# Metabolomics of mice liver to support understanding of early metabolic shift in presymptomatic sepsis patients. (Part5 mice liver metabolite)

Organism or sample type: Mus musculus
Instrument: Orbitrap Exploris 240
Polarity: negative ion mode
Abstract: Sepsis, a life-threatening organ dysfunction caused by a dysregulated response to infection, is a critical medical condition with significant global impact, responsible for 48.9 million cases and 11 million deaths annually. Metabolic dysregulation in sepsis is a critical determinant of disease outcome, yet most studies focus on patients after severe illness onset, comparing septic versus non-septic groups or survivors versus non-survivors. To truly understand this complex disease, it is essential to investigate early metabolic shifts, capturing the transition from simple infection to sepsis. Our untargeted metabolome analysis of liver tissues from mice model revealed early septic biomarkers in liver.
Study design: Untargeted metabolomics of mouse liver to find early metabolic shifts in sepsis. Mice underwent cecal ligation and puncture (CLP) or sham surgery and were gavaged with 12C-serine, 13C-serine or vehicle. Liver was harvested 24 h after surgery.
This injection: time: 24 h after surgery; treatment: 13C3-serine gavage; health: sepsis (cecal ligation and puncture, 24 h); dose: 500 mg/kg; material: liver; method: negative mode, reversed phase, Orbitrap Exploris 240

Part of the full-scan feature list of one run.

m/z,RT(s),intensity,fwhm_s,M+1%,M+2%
159.103,449,5.6e4,5,-,-
168.103,451,6.6e4,3,-,-
213.113,451,5.0e4,4,-,-
655.368,452,1.1e5,3,-,-
701.374,452,7.3e4,3,-,-
271.155,452,6.6e4,3,-,-
269.085,452,5.7e4,3,-,-
185.118,453,1.2e5,3,-,-
228.161,453,3.5e5,3,15,-
188.951,453,6.8e4,3,-,-
294.065,453,6.6e4,3,-,-
144.962,453,5.5e4,3,-,-
417.213,455,8.9e4,4,-,-
250.976,455,2.6e5,3,-,-
134.987,455,1.6e5,3,-,-
345.155,455,1.4e5,3,-,-
152.035,455,7.7e4,3,-,-
287.150,455,7.3e4,3,-,-
159.103,457,5.1e4,5,-,-
309.101,457,3.9e5,3,13,-
221.082,458,1.0e5,3,-,-
251.096,458,5.6e4,3,-,-
431.229,461,2.8e5,3,22,-
413.191,461,6.3e4,3,-,-
329.086,462,1.4e5,3,-,-
403.953,462,6.0e4,9,-,-
415.234,462,5.4e4,3,-,-
199.134,463,2.2e5,3,-,-
387.099,463,1.7e5,3,-,-
173.118,463,1.2e5,3,-,-
102.934,463,6.8e4,14,-,-
342.101,463,5.4e4,3,-,-
298.047,464,1.8e5,3,-,-
281.027,464,1.8e5,3,-,-
315.058,464,1.2e5,3,-,-
299.044,464,1.2e5,4,-,-
223.028,464,8.4e4,3,-,-
429.051,464,5.9e4,3,-,-
249.113,465,1.3e5,4,-,-
227.129,465,1.0e5,3,-,-
